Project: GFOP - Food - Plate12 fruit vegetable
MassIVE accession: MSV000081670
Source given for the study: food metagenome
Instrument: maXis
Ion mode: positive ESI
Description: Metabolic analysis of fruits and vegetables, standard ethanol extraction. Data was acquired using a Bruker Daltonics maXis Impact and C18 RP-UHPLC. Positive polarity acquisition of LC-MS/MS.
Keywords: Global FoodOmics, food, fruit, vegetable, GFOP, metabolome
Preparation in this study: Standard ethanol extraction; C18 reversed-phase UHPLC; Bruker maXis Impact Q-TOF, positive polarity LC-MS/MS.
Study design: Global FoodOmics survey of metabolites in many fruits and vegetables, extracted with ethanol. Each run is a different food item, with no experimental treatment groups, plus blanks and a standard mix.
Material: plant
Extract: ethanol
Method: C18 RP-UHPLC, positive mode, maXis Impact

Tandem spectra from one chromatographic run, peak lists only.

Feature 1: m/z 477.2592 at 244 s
86.0954 [1860]; 120.0796 [931]; 157.0953 [10000]; 158.0966 [874]; 205.0982 [9902]; 206.0990 [1271]; 217.1348 [1686]; 233.0932 [4312]; 245.1839 [2551]; 263.1358 [823]

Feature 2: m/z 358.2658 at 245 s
86.0962 [10000]; 87.0984 [578]; 132.0997 [707]; 163.0378 [337]; 163.0738 [293]; 173.1237 [293]; 199.1779 [5908]; 200.1803 [469]; 227.1728 [716]; 245.1841 [1959]

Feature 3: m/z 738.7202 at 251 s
129.1013 [1741]; 197.1257 [1088]; 300.1163 [1456]; 371.1548 [1237]; 425.2341 [1342]; 472.1996 [1167]; 472.2833 [10000]; 473.2852 [2052]; 704.0292 [1136]; 738.7198 [1694]

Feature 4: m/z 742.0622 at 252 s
129.1004 [1028]; 300.1160 [1267]; 371.1549 [919]; 425.2365 [1113]; 472.2002 [974]; 472.2843 [10000]; 473.2870 [2324]; 704.0348 [982]; 704.3694 [1005]; 742.0621 [3049]

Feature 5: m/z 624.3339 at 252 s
120.0801 [663]; 129.1017 [497]; 166.0852 [1393]; 185.1633 [705]; 253.1166 [1584]; 326.1688 [699]; 448.2445 [547]; 540.0016 [966]; 570.3199 [692]; 622.0240 [10000]

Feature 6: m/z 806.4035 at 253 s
217.1317 [1340]; 245.1115 [10000]; 246.1144 [1412]; 247.1418 [1077]; 392.1818 [924]; 489.2302 [4194]; 490.2353 [1058]; 560.2688 [1432]; 562.2973 [925]; 806.4019 [1465]

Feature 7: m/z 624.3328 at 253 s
120.0796 [425]; 166.0848 [723]; 185.1635 [392]; 253.1158 [851]; 326.1679 [368]; 477.9852 [405]; 540.0009 [1091]; 558.0112 [410]; 570.3196 [367]; 622.0226 [10000]

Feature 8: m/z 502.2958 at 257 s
86.0958 [2454]; 130.0609 [2152]; 159.0907 [3931]; 187.0841 [3752]; 200.1404 [2104]; 255.1491 [2335]; 272.1727 [10000]; 273.1737 [2223]; 300.1668 [2294]; 347.0911 [6226]

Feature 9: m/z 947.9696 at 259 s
147.0757 [9180]; 246.1431 [10000]; 260.1056 [3235]; 374.2020 [4495]; 494.2039 [2874]; 739.3387 [3743]; 920.9545 [6299]; 921.4553 [6694]; 921.9573 [3799]; 947.9725 [5459]

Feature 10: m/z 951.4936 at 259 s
147.0756 [9692]; 246.1433 [10000]; 260.1044 [2434]; 374.2003 [4197]; 739.3383 [2649]; 920.9550 [4429]; 921.4560 [4900]; 921.9575 [3508]; 947.9686 [3333]; 948.4696 [3674]

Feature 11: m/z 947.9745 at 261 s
147.0757 [10000]; 246.1445 [8599]; 260.1078 [3171]; 374.2042 [3882]; 552.8279 [2698]; 593.2682 [2773]; 920.9702 [4622]; 921.4637 [4973]; 946.1668 [3220]; 947.9796 [4214]

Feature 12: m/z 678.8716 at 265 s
84.0831 [4983]; 86.0978 [5200]; 129.1034 [10000]; 136.0775 [6548]; 169.1347 [4143]; 185.1660 [5181]; 199.1079 [4705]; 213.1595 [5381]; 227.1024 [5322]; 665.3628 [3970]

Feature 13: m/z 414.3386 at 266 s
157.1040 [456]; 159.1197 [379]; 175.1125 [346]; 253.1967 [1957]; 254.2014 [493]; 271.2063 [1766]; 272.2105 [468]; 396.3287 [1892]; 397.3316 [432]; 414.3392 [10000]

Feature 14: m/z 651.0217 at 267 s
120.0816 [9946]; 129.1031 [1935]; 169.0984 [2167]; 217.1352 [4231]; 219.1508 [10000]; 220.1534 [1836]; 227.1044 [3831]; 245.1298 [1924]; 247.1450 [5366]; 326.1735 [2590]

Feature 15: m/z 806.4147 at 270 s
141.1037 [1357]; 169.0986 [2607]; 227.1041 [5186]; 316.1682 [1464]; 326.1741 [4348]; 491.2538 [8169]; 492.2574 [2267]; 542.2658 [1388]; 641.3343 [2246]; 806.4144 [10000]

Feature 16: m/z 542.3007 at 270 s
84.0823 [1517]; 86.0977 [1552]; 102.0559 [1832]; 129.1034 [4287]; 136.0764 [10000]; 237.1250 [2483]; 265.1194 [1694]; 341.1499 [1976]; 358.1759 [3027]; 455.2288 [1511]

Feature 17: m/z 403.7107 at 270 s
120.0821 [10000]; 141.1037 [2771]; 166.0878 [2671]; 169.0991 [2419]; 199.1093 [1175]; 217.1347 [1572]; 227.1042 [1864]; 245.1304 [1256]; 253.1689 [1746]; 298.1583 [1345]

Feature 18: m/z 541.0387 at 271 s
84.0821 [1837]; 86.0974 [1539]; 102.0560 [2000]; 129.1031 [4734]; 136.0766 [10000]; 227.1044 [1218]; 237.1260 [2126]; 341.1486 [1804]; 358.1759 [3208]; 455.2279 [1219]

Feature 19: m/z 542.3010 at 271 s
84.0823 [2622]; 102.0565 [2218]; 129.1033 [4866]; 136.0769 [10000]; 137.0798 [1473]; 227.1054 [1318]; 237.1244 [2659]; 265.1200 [1227]; 341.1505 [1630]; 358.1762 [3135]

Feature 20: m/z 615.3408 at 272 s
86.0984 [1825]; 120.0817 [898]; 129.1036 [970]; 136.0767 [10000]; 137.0804 [825]; 230.0762 [605]; 249.1634 [1247]; 277.1563 [558]; 343.1637 [580]; 597.3901 [546]

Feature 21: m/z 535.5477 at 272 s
84.0823 [1797]; 86.0973 [870]; 102.0558 [1383]; 129.1032 [2993]; 136.0763 [10000]; 227.1053 [909]; 231.1006 [839]; 237.1268 [1515]; 265.1219 [969]; 331.1641 [1351]

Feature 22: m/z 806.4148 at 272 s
141.1036 [1809]; 169.0993 [3792]; 227.1042 [6372]; 245.1313 [1667]; 326.1743 [5830]; 491.2555 [9209]; 492.2585 [2773]; 638.3246 [1576]; 641.3354 [2693]; 806.4152 [10000]

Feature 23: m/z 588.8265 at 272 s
129.1029 [872]; 136.0768 [914]; 237.1269 [410]; 398.3463 [1855]; 399.3488 [1218]; 445.7504 [10000]; 446.2528 [4854]; 446.7547 [1378]; 447.2577 [331]; 544.2748 [309]

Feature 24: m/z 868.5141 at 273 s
866.4985 [56]; 868.5140 [10000]

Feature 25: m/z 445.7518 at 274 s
85.0301 [489]; 129.0557 [372]; 398.3463 [10000]; 399.3478 [3086]; 400.3534 [478]; 445.7520 [4026]

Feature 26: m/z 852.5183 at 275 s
850.5020 [188]; 852.5184 [10000]

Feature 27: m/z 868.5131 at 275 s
866.4944 [55]; 868.5130 [10000]

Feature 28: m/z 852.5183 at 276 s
850.5024 [101]; 852.5178 [10000]

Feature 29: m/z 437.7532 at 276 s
85.0300 [1196]; 120.0835 [903]; 129.1037 [1144]; 147.0664 [966]; 398.3450 [10000]; 399.3487 [3430]; 400.3420 [1112]; 437.7500 [1521]

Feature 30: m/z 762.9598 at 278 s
86.0981 [4087]; 169.0990 [3694]; 173.1294 [7148]; 187.1461 [4163]; 245.1880 [4761]; 252.1366 [10000]; 270.1465 [7461]; 514.3279 [6797]; 631.8624 [3660]; 640.8698 [2847]

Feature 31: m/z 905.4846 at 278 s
227.1046 [3411]; 245.1307 [1672]; 326.1742 [3967]; 471.2282 [1488]; 491.2544 [10000]; 492.2581 [2925]; 570.2972 [1786]; 735.3768 [7275]; 736.3796 [3423]; 905.4825 [4348]

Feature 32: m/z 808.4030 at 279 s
86.0985 [3691]; 120.0811 [2563]; 233.1510 [3958]; 251.1051 [10000]; 279.0995 [7930]; 426.1686 [2627]; 541.1995 [6812]; 542.2001 [2515]; 640.2658 [5571]; 744.3964 [2612]

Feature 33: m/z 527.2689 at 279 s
110.0724 [3020]; 120.0821 [10000]; 166.0874 [4373]; 173.1297 [3376]; 217.1350 [2443]; 245.1299 [1075]; 253.0951 [1798]; 338.1870 [1456]; 368.1223 [1134]; 422.2073 [867]

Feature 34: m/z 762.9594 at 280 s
86.0975 [4580]; 169.0980 [3818]; 173.1305 [7939]; 187.1461 [5220]; 215.1413 [3435]; 245.1886 [3960]; 252.1371 [10000]; 270.1472 [7051]; 514.3285 [7681]; 631.8629 [3037]

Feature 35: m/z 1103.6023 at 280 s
129.1035 [156]; 138.0562 [143]; 169.1344 [137]; 204.0877 [256]; 425.2458 [439]; 567.3682 [182]; 644.3354 [138]; 1094.0890 [199]; 1094.5905 [172]; 1103.6002 [10000]

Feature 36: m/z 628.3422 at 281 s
120.0820 [4062]; 129.1032 [6221]; 173.1300 [10000]; 201.1252 [3071]; 217.1359 [4614]; 218.1503 [3425]; 245.1304 [7363]; 344.1998 [5776]; 411.2522 [3137]; 491.2677 [3308]

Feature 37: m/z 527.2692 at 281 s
110.0726 [3271]; 120.0819 [10000]; 129.1030 [1091]; 166.0873 [4111]; 173.1299 [2559]; 217.1346 [1936]; 253.0931 [1849]; 326.1736 [2496]; 338.1859 [1091]; 425.2452 [1257]

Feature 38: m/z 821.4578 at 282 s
143.1196 [1295]; 198.1256 [1493]; 226.1208 [4185]; 355.1635 [5215]; 454.2336 [2581]; 736.4050 [10000]; 736.9069 [8286]; 737.4070 [3789]; 778.7825 [1864]; 821.4576 [1750]

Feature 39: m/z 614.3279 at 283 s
120.0821 [4675]; 129.1033 [8633]; 143.1187 [6465]; 217.1352 [6069]; 218.1505 [5688]; 245.1303 [10000]; 247.1457 [3669]; 344.1987 [8096]; 411.2548 [4097]; 491.2682 [3938]

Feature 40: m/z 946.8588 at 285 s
129.1037 [523]; 169.1345 [653]; 197.1297 [512]; 425.2425 [685]; 749.9319 [565]; 835.9682 [588]; 836.4741 [445]; 943.5221 [562]; 943.8524 [393]; 946.8600 [10000]

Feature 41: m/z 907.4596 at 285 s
530.2337 [3220]; 539.2474 [3137]; 574.7618 [3765]; 631.7805 [4543]; 673.3916 [10000]; 697.3046 [3840]; 761.8245 [6045]; 772.4620 [5522]; 818.3677 [3806]; 900.5184 [4568]

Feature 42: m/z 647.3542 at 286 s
84.0820 [2031]; 120.0822 [10000]; 129.1032 [3828]; 166.0871 [5752]; 217.1350 [5527]; 245.1304 [4902]; 265.1552 [2698]; 369.2633 [2054]; 585.8120 [5508]; 586.3162 [4346]

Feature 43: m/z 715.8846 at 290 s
86.0978 [2103]; 101.0724 [2040]; 120.0819 [10000]; 136.0775 [2817]; 173.0930 [2412]; 229.1199 [4893]; 276.1354 [3210]; 326.1736 [2379]; 357.1808 [2778]; 697.3608 [2659]

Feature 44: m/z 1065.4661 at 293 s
86.0978 [707]; 116.0714 [3220]; 187.1454 [970]; 217.1348 [729]; 1036.7003 [783]; 1036.9467 [859]; 1037.1956 [734]; 1060.9618 [698]; 1061.2146 [776]; 1065.4652 [10000]

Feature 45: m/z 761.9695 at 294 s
120.0808 [3569]; 143.1189 [4658]; 166.0877 [2500]; 171.1140 [2241]; 217.1358 [7749]; 245.1300 [10000]; 265.1576 [4841]; 344.1983 [5117]; 509.2797 [6489]; 558.7716 [2461]

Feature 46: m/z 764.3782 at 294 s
86.0982 [3225]; 120.0821 [3755]; 143.1178 [3804]; 217.1353 [5566]; 245.1300 [10000]; 265.1559 [4717]; 344.1988 [4749]; 509.2801 [6592]; 558.7699 [2710]; 759.3223 [2085]

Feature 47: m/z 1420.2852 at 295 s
116.0715 [1047]; 187.1439 [753]; 217.1359 [725]; 245.1283 [1682]; 360.1959 [1880]; 1381.9263 [1133]; 1382.2628 [900]; 1382.5962 [875]; 1414.2655 [830]; 1420.2828 [10000]

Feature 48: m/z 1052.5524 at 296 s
227.1040 [2693]; 326.1731 [3635]; 491.2536 [10000]; 492.2567 [2778]; 562.3054 [1676]; 570.2960 [1759]; 735.3756 [8726]; 736.3796 [3855]; 806.4130 [2427]; 1052.5513 [7114]

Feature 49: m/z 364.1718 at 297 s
103.0544 [2108]; 120.0818 [10000]; 121.0861 [1064]; 221.0950 [898]; 244.0983 [815]; 284.1300 [860]; 317.1399 [822]; 326.1476 [2866]; 326.6514 [892]; 349.1479 [1032]

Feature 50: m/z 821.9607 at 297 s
120.0816 [9443]; 229.1198 [9980]; 276.1357 [8887]; 357.1792 [7280]; 375.1902 [6704]; 455.2581 [6484]; 504.7929 [4456]; 522.2596 [4431]; 584.3446 [6172]; 821.9603 [10000]

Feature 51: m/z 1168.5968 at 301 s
228.1356 [6523]; 542.2588 [4102]; 673.3914 [10000]; 772.4619 [6021]; 900.5204 [9800]; 901.5236 [4177]; 999.5890 [7168]; 1000.5922 [3782]; 1112.6716 [4431]; 1168.5966 [8276]

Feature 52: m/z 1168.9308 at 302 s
228.1357 [7505]; 542.2618 [5225]; 673.3922 [10000]; 674.3910 [3691]; 772.4614 [5889]; 900.5241 [8989]; 901.5267 [3857]; 999.5908 [8120]; 1112.6755 [3777]; 1168.9346 [5029]

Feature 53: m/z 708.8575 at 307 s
120.0817 [9966]; 183.1144 [3721]; 229.1195 [10000]; 244.0949 [8018]; 258.1084 [4072]; 276.1351 [5239]; 326.1741 [8550]; 357.1798 [4451]; 358.1408 [5957]; 425.2419 [3892]

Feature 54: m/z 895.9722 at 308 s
228.1354 [6587]; 229.1206 [7373]; 246.1458 [10000]; 276.1364 [5972]; 326.1732 [5688]; 356.1951 [6484]; 357.1791 [6372]; 374.2063 [7822]; 521.2734 [6011]; 678.3149 [7705]

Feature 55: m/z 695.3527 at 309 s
120.0820 [10000]; 189.0891 [4348]; 217.0847 [5220]; 229.1196 [7217]; 276.1375 [5376]; 326.1730 [8882]; 331.1258 [4392]; 357.1786 [3894]; 425.2440 [3987]; 440.2156 [2971]

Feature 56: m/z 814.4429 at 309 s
120.0818 [8472]; 228.1354 [9614]; 229.1211 [8750]; 246.1468 [10000]; 276.1371 [6689]; 326.1738 [4495]; 356.1965 [5513]; 357.1801 [6060]; 374.2059 [5439]; 570.2921 [6802]

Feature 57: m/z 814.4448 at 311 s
120.0820 [8721]; 228.1361 [10000]; 229.1208 [8901]; 240.1001 [4834]; 246.1469 [9473]; 276.1364 [6133]; 326.1741 [5615]; 356.1956 [4976]; 357.1815 [5439]; 570.2939 [5703]

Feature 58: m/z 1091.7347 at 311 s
86.0980 [1847]; 116.0717 [10000]; 120.0817 [2500]; 136.0769 [1793]; 143.1198 [948]; 187.1459 [1085]; 229.1568 [3464]; 1063.4657 [908]; 1063.7129 [883]; 1091.7318 [4775]

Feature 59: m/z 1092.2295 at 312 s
86.0982 [1969]; 116.0721 [10000]; 120.0821 [2035]; 136.0763 [1639]; 143.1196 [1018]; 187.1467 [1288]; 221.1299 [646]; 229.1570 [4021]; 237.1269 [766]; 1092.2329 [3826]

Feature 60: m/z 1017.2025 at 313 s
116.0715 [5537]; 120.0820 [6353]; 136.0767 [1541]; 177.1042 [10000]; 178.1057 [1292]; 205.0993 [4011]; 229.1576 [3101]; 237.1261 [2642]; 306.1480 [2065]; 1017.2023 [3804]

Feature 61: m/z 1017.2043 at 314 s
86.0989 [1400]; 116.0721 [6133]; 120.0822 [6709]; 136.0772 [1840]; 177.1047 [10000]; 205.1003 [2791]; 229.1571 [2566]; 237.1253 [2075]; 306.1463 [1552]; 1017.2075 [2446]

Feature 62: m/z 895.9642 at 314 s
120.0825 [7295]; 229.1209 [6650]; 258.1121 [5156]; 276.1370 [8442]; 326.1743 [6172]; 357.1815 [10000]; 375.1931 [8716]; 405.1819 [6714]; 522.2629 [5796]; 678.3171 [6616]

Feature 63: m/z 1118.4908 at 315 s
86.0980 [2294]; 116.0724 [10000]; 120.0831 [2854]; 136.0761 [2294]; 229.1575 [4536]; 1104.7324 [1071]; 1104.9823 [1321]; 1113.7385 [1072]; 1113.9910 [1508]; 1114.4855 [1223]

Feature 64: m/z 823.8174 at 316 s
86.0982 [4026]; 120.0821 [7969]; 185.1680 [7056]; 187.1461 [4167]; 229.1211 [10000]; 258.1119 [4067]; 276.1373 [5322]; 357.1810 [3889]; 375.1930 [5312]; 570.2951 [4856]

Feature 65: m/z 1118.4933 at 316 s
86.0981 [2208]; 116.0723 [10000]; 120.0819 [3147]; 136.0768 [1787]; 229.1569 [4387]; 1104.4930 [1417]; 1104.7394 [1416]; 1105.2440 [1169]; 1113.5040 [1356]; 1113.9850 [1273]

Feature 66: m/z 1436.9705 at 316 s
86.0987 [1003]; 116.0723 [2776]; 229.1581 [2637]; 1397.9534 [738]; 1398.2762 [1266]; 1398.6093 [2015]; 1398.9426 [1398]; 1399.2809 [1141]; 1399.6158 [923]; 1436.9695 [10000]

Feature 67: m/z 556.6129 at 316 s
86.0980 [7891]; 120.0826 [3091]; 185.1663 [10000]; 244.0947 [3689]; 325.1369 [3196]; 361.1331 [5454]; 374.6781 [2771]; 410.6666 [2993]; 431.2179 [2637]; 467.2091 [4482]

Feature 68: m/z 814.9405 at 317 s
120.0826 [9009]; 229.1214 [10000]; 258.1115 [4058]; 276.1376 [7471]; 326.1759 [4802]; 357.1815 [5869]; 358.1415 [3848]; 375.1927 [4890]; 425.2458 [3513]; 570.2954 [5439]

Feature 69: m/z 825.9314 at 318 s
120.0817 [10000]; 185.1678 [8623]; 213.1625 [6411]; 229.1215 [8726]; 258.1111 [4512]; 276.1378 [7251]; 357.1814 [5000]; 358.1413 [4287]; 375.1921 [5283]; 570.2960 [4468]

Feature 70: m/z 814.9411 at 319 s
120.0827 [10000]; 185.1680 [4497]; 213.1626 [3672]; 229.1213 [9263]; 276.1383 [7183]; 326.1757 [4136]; 357.1823 [5278]; 375.1931 [4846]; 405.1815 [3298]; 570.2952 [4016]

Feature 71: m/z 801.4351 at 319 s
120.0828 [9561]; 185.1679 [4822]; 229.1213 [10000]; 258.1120 [4480]; 276.1377 [7920]; 326.1743 [5381]; 357.1819 [5264]; 375.1929 [5146]; 405.1859 [3796]; 543.2867 [4324]

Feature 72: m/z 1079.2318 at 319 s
86.0984 [2281]; 116.0725 [10000]; 120.0823 [2119]; 136.0781 [2391]; 187.1462 [1768]; 229.1581 [3743]; 1049.2115 [768]; 1077.2343 [1142]; 1077.4850 [3276]; 1077.7305 [5693]

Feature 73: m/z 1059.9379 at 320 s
171.1163 [393]; 183.1509 [419]; 199.1120 [403]; 211.1471 [582]; 227.1053 [917]; 270.1860 [1140]; 284.1999 [388]; 326.1766 [603]; 383.2725 [547]; 1059.9362 [10000]

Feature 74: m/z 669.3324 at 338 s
120.0820 [748]; 136.0760 [1135]; 249.1624 [420]; 540.0023 [737]; 622.0314 [10000]; 623.0306 [1423]

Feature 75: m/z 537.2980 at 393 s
86.0947 [412]; 104.1085 [2888]; 146.9819 [1556]; 184.0778 [563]; 335.1931 [622]; 335.2585 [1228]; 471.1852 [627]; 481.2315 [10000]; 482.2327 [1476]; 500.3154 [778]

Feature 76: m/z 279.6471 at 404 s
86.0996 [2201]; 124.9996 [5732]; 136.9310 [1753]; 166.0631 [1602]; 180.9574 [1941]; 181.0262 [2201]; 184.0726 [10000]; 198.9695 [1726]; 216.9774 [3015]; 240.0984 [2673]

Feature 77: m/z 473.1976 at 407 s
95.0868 [358]; 98.9840 [438]; 109.1008 [1041]; 142.0262 [338]; 175.1467 [392]; 263.2321 [615]; 306.2774 [2549]; 337.2039 [552]; 337.2735 [10000]; 473.1999 [1313]

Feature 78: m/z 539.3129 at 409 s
104.1073 [4177]; 146.9811 [1602]; 184.0734 [623]; 337.2057 [646]; 337.2730 [1569]; 473.1970 [963]; 483.2480 [10000]; 484.2520 [1765]; 502.3291 [1126]; 539.3121 [1112]

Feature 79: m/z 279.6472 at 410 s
104.1063 [4150]; 125.0008 [2058]; 131.0008 [1660]; 149.0119 [1702]; 154.9424 [1945]; 172.9520 [1978]; 180.9568 [2781]; 184.0728 [10000]; 198.9684 [2937]; 216.9788 [3706]

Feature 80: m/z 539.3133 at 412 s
104.1072 [1940]; 146.9807 [724]; 184.0712 [670]; 337.2037 [403]; 337.2747 [817]; 483.2482 [5376]; 484.2517 [1027]; 502.3308 [388]; 537.3038 [10000]; 539.3104 [741]

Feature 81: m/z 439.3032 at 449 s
153.1276 [373]; 211.1291 [1593]; 251.1592 [1732]; 252.1658 [345]; 439.3039 [10000]

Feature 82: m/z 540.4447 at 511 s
89.0611 [3936]; 133.0854 [8325]; 177.1098 [3962]; 283.1742 [1080]; 327.1987 [10000]

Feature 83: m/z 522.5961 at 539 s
184.0720 [1138]; 381.3309 [767]; 522.5998 [10000]

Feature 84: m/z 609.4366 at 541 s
135.1181 [274]; 211.1303 [812]; 211.1663 [321]; 229.1826 [318]; 381.2262 [226]; 381.2621 [1401]; 382.2611 [452]; 421.2918 [2712]; 422.2962 [1160]; 609.4336 [10000]

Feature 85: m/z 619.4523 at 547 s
331.9547 [850]; 393.9701 [1694]; 413.9781 [1271]; 415.9693 [1276]; 455.9879 [1559]; 475.9937 [1530]; 477.9897 [3179]; 540.0052 [10000]; 541.0061 [972]; 558.0160 [3391]

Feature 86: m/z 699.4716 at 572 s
337.2803 [660]; 575.5049 [1376]; 576.5052 [722]; 577.5173 [1345]; 599.4989 [1165]; 601.5133 [1725]; 602.5198 [660]; 603.5373 [2223]; 605.5685 [529]; 699.4779 [10000]

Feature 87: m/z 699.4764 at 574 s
339.2890 [577]; 575.4933 [529]; 576.5084 [715]; 577.5212 [1260]; 599.5043 [1191]; 601.5208 [1620]; 603.5331 [1345]; 604.5461 [836]; 605.5493 [535]; 699.4749 [10000]

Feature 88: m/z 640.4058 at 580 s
617.3989 [759]; 617.9055 [1022]; 640.4095 [10000]

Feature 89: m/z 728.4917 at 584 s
599.4994 [930]; 600.5076 [572]; 601.5162 [948]; 603.5380 [2007]; 604.5342 [662]; 605.5514 [3364]; 606.5546 [1525]; 632.5688 [500]; 725.5109 [1130]; 728.4978 [10000]

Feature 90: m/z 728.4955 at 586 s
148.9938 [507]; 183.0414 [440]; 337.1024 [1323]; 599.4995 [461]; 601.5157 [900]; 603.5341 [1738]; 604.5403 [657]; 605.5496 [2605]; 606.5522 [737]; 728.4979 [10000]

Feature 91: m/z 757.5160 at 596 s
148.9981 [475]; 184.0732 [2476]; 563.3796 [359]; 575.5071 [340]; 628.5379 [381]; 631.5656 [2771]; 632.5737 [899]; 754.5648 [306]; 755.4555 [992]; 757.5179 [10000]

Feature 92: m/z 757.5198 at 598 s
111.1155 [360]; 149.0000 [468]; 184.0720 [2078]; 606.5474 [388]; 631.5673 [2671]; 632.5694 [1321]; 633.5872 [385]; 754.5492 [603]; 755.4537 [822]; 757.5188 [10000]

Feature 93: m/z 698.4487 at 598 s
120.9681 [535]; 263.2414 [586]; 575.5002 [1455]; 577.5228 [1301]; 597.4824 [1066]; 599.4971 [1158]; 601.5229 [1146]; 602.5208 [611]; 603.5366 [1338]; 698.4507 [10000]

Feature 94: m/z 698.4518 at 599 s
575.5048 [1375]; 576.5050 [808]; 597.4880 [1129]; 599.4972 [979]; 601.5222 [1412]; 603.5360 [1163]; 604.5358 [726]; 675.4528 [825]; 675.9471 [880]; 698.4509 [10000]

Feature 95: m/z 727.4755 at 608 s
148.9963 [633]; 265.2518 [497]; 599.4979 [1088]; 600.5106 [515]; 601.5165 [699]; 603.5363 [3154]; 604.5325 [873]; 605.5472 [2184]; 725.5069 [529]; 727.4724 [10000]

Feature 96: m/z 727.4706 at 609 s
109.1020 [528]; 148.9979 [779]; 599.5046 [939]; 600.5046 [580]; 601.5222 [645]; 603.5345 [1986]; 605.5446 [1936]; 704.9633 [583]; 725.5061 [723]; 727.4718 [10000]

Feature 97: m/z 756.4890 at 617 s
148.9967 [1477]; 183.0413 [381]; 184.0724 [836]; 605.5472 [418]; 627.5362 [812]; 631.5665 [2644]; 632.5707 [854]; 753.5364 [838]; 754.5577 [415]; 756.4899 [10000]

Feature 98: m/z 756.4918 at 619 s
148.9967 [1572]; 184.0736 [1132]; 627.5278 [855]; 631.5663 [1973]; 632.5697 [1110]; 633.5809 [474]; 733.4885 [483]; 753.5432 [923]; 754.5535 [537]; 756.4913 [10000]

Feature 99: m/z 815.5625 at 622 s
184.0733 [1792]; 337.1020 [413]; 447.2954 [255]; 505.3499 [240]; 631.5660 [575]; 673.6139 [1224]; 674.6149 [443]; 687.6254 [396]; 735.5001 [243]; 815.5588 [10000]

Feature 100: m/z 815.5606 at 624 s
184.0722 [2837]; 337.0952 [485]; 631.5688 [837]; 632.5624 [514]; 673.6162 [2080]; 674.6109 [700]; 675.6213 [468]; 687.6307 [853]; 688.6301 [497]; 815.5601 [10000]

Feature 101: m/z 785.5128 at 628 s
184.0739 [4492]; 185.0776 [217]; 200.1189 [195]; 591.3764 [291]; 603.5432 [217]; 707.4597 [197]; 763.0134 [241]; 763.5218 [241]; 765.5104 [204]; 785.5131 [10000]

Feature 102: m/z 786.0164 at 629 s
184.0740 [4696]; 185.0743 [332]; 417.2488 [406]; 533.3325 [292]; 603.5266 [409]; 649.3984 [262]; 657.5888 [386]; 762.5192 [483]; 763.0180 [290]; 786.0168 [10000]

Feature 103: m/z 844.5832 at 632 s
175.1310 [246]; 184.0709 [508]; 233.1730 [231]; 447.2899 [254]; 505.3350 [280]; 621.4163 [210]; 657.5837 [280]; 659.5895 [213]; 737.5095 [400]; 844.5806 [10000]

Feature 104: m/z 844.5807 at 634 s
117.0890 [250]; 184.0692 [445]; 447.2863 [176]; 505.3432 [148]; 621.4215 [338]; 659.5943 [379]; 679.4593 [156]; 737.5007 [228]; 795.5367 [156]; 844.5787 [10000]

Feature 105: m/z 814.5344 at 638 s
157.1255 [290]; 184.0753 [479]; 417.2421 [431]; 475.2866 [485]; 533.3368 [290]; 631.5669 [412]; 673.6207 [312]; 707.4509 [269]; 791.5338 [542]; 814.5345 [10000]

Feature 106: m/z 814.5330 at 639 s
184.0747 [543]; 417.2459 [464]; 475.2857 [431]; 533.3351 [421]; 631.5674 [409]; 673.6124 [549]; 687.6323 [357]; 791.5238 [387]; 792.0414 [379]; 814.5349 [10000]

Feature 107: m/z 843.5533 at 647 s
87.0456 [324]; 417.2405 [312]; 475.2852 [407]; 533.3285 [446]; 534.3311 [264]; 591.3740 [442]; 649.4149 [314]; 820.5528 [345]; 841.5592 [235]; 843.5519 [10000]

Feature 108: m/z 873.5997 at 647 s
117.0913 [338]; 186.1218 [307]; 389.2520 [341]; 621.4179 [289]; 871.6307 [244]; 873.6033 [10000]

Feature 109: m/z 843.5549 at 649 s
87.0452 [502]; 184.0726 [321]; 200.1235 [255]; 319.2123 [255]; 417.2479 [741]; 533.3347 [397]; 591.3694 [239]; 649.4139 [417]; 707.4644 [532]; 843.5546 [10000]

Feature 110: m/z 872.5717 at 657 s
87.0456 [430]; 417.2458 [519]; 475.2917 [375]; 533.3259 [562]; 591.3843 [323]; 649.4127 [405]; 707.4426 [350]; 765.5018 [464]; 870.0901 [275]; 872.5766 [10000]

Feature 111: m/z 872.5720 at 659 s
87.0456 [272]; 200.1186 [385]; 417.2484 [406]; 533.3260 [616]; 591.3767 [260]; 707.4565 [337]; 708.4625 [291]; 765.5003 [263]; 870.1122 [267]; 872.5748 [10000]

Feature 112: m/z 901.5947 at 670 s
206.1418 [280]; 417.2469 [277]; 475.2904 [549]; 476.2943 [282]; 533.3369 [493]; 591.3749 [447]; 649.4083 [378]; 707.4467 [336]; 823.5339 [384]; 901.5949 [10000]

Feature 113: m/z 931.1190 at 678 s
87.0434 [426]; 335.1511 [570]; 337.1620 [438]; 417.2502 [407]; 597.4897 [656]; 599.5052 [503]; 601.5091 [474]; 649.4133 [451]; 707.4529 [384]; 931.1201 [10000]

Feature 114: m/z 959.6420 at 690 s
337.1656 [383]; 533.3369 [339]; 591.3615 [329]; 599.5047 [401]; 707.4588 [380]; 765.4926 [339]; 936.6442 [364]; 957.1701 [501]; 957.6611 [590]; 959.6409 [10000]

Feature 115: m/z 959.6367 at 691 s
99.0806 [415]; 175.1314 [350]; 200.1239 [428]; 206.1442 [321]; 601.5176 [294]; 707.4561 [386]; 765.4877 [309]; 957.1848 [323]; 957.6460 [287]; 959.6387 [10000]

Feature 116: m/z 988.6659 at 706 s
200.1195 [454]; 533.3330 [587]; 986.6843 [482]; 988.6611 [10000]

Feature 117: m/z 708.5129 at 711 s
439.2068 [1475]; 495.2681 [7632]; 496.2681 [2832]; 551.3267 [8398]; 552.3343 [3887]; 607.3899 [10000]; 608.3985 [4089]; 609.4012 [1752]; 663.4529 [9150]; 664.4577 [5044]

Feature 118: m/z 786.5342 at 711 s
123.0915 [1248]; 124.0874 [10000]; 125.0831 [2377]; 495.2618 [1027]; 551.3294 [1633]; 552.3380 [896]; 607.3917 [3181]; 608.3928 [1367]; 663.4451 [2445]; 664.4537 [1310]
